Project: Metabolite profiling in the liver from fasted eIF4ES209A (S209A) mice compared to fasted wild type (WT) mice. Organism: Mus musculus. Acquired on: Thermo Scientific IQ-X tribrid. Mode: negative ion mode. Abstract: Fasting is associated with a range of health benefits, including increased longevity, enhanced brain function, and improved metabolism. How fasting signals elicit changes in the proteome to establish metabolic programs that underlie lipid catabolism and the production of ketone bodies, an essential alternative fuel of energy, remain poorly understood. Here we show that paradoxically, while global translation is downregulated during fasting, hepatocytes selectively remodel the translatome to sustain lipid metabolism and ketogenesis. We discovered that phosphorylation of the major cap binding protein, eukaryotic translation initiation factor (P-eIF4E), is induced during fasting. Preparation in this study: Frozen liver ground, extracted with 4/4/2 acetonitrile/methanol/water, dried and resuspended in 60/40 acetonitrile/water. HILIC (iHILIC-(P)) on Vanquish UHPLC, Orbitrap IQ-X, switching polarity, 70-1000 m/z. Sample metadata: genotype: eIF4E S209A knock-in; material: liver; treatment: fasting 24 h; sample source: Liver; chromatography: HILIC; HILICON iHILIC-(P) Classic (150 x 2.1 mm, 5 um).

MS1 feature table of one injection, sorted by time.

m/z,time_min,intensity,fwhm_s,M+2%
116.037,4.28,2.7e4,8,-
116.039,4.28,2.3e4,8,-
536.210,4.28,2.1e4,8,-
243.081,4.28,1.8e4,8,-
111.026,4.28,1.7e4,11,-
525.088,4.28,1.7e4,8,-
116.040,4.28,1.5e4,11,-
237.088,4.28,1.1e4,8,-
292.140,4.30,1.0e5,12,-
425.125,4.30,1.0e5,9,-
130.087,4.30,8.5e4,12,-
245.139,4.30,5.5e4,11,-
202.108,4.30,4.5e4,9,-
129.024,4.30,3.6e4,11,-
161.009,4.30,2.8e4,17,-
82.030,4.30,2.8e4,21,-
308.050,4.30,2.4e4,12,-
281.018,4.30,2.3e4,14,-
83.014,4.30,2.3e4,23,-
129.025,4.30,2.3e4,8,-
191.028,4.30,2.3e4,8,-
399.080,4.30,1.9e4,9,-
191.030,4.30,1.7e4,9,-
720.202,4.30,1.5e4,8,-
100.004,4.30,1.1e4,42,-
156.103,4.30,1.0e4,6,-
88.988,4.33,1.0e5,21,-
435.089,4.33,7.4e4,8,-
99.009,4.33,7.2e4,21,-
245.078,4.33,5.1e4,8,-
371.105,4.33,4.6e4,9,-
618.307,4.33,3.0e4,15,-
103.999,4.33,2.8e4,29,-
90.010,4.33,2.8e4,45,-
344.117,4.33,2.5e4,11,-
132.868,4.33,2.5e4,15,-
136.892,4.33,2.2e4,28,-
215.023,4.33,2.0e4,8,-
281.114,4.33,1.9e4,9,-
84.009,4.33,1.8e4,28,-
296.100,4.33,1.7e4,6,-
208.986,4.33,1.7e4,6,-
134.865,4.33,1.6e4,12,-
127.897,4.33,1.4e4,43,-
244.119,4.33,1.3e4,18,-
443.075,4.33,1.2e4,6,-
221.800,4.33,1.1e4,9,-
249.007,4.33,1.0e4,8,-
159.078,4.35,3.9e4,11,-
110.036,4.35,2.1e4,32,-
106.981,4.41,4.3e4,12,-
476.108,4.41,2.0e4,8,-
299.008,4.41,1.3e4,12,-
125.000,4.41,1.0e4,12,-
315.003,4.43,1.2e5,11,-
79.957,4.43,1.1e5,15,-
336.079,4.43,8.2e4,9,9
272.972,4.43,7.3e4,9,-
92.025,4.43,5.5e4,11,-
125.991,4.43,5.1e4,12,-
346.119,4.43,5.0e4,11,-
157.013,4.43,4.7e4,11,-
250.990,4.43,4.2e4,6,-
411.109,4.43,4.0e4,12,-
468.122,4.43,3.1e4,8,-
537.108,4.43,3.1e4,8,-
274.076,4.43,2.5e4,12,-
288.946,4.43,2.2e4,6,-
224.917,4.43,1.9e4,8,-
135.025,4.43,1.9e4,6,-
283.012,4.43,1.8e4,8,-
293.052,4.43,1.6e4,8,-
172.987,4.43,1.1e4,8,-
147.045,4.46,1.6e5,11,-
124.997,4.46,6.0e4,14,-
136.028,4.46,3.6e4,9,-
204.088,4.46,2.3e4,26,-
515.680,4.46,2.3e4,20,-
537.665,4.46,1.2e4,18,-
124.996,4.48,1.1e5,11,-
124.994,4.48,1.1e5,11,-
135.035,4.48,4.6e4,5,-
164.076,4.48,4.6e4,5,-
164.079,4.48,4.5e4,8,-
135.036,4.48,4.0e4,6,-
286.056,4.48,2.2e4,9,-
276.016,4.48,2.1e4,6,-
235.073,4.48,1.7e4,12,-
357.098,4.48,1.6e4,9,-
245.103,4.48,1.2e4,12,-
135.039,4.48,1.1e4,6,-
128.038,4.51,1.4e5,11,37
128.039,4.51,1.4e5,6,37
328.045,4.51,8.8e4,9,-
128.041,4.51,7.5e4,9,67
525.665,4.51,6.8e4,20,-
279.060,4.51,5.7e4,8,-
195.045,4.51,5.4e4,17,-
128.042,4.51,3.2e4,8,-
462.192,4.51,1.5e4,12,-
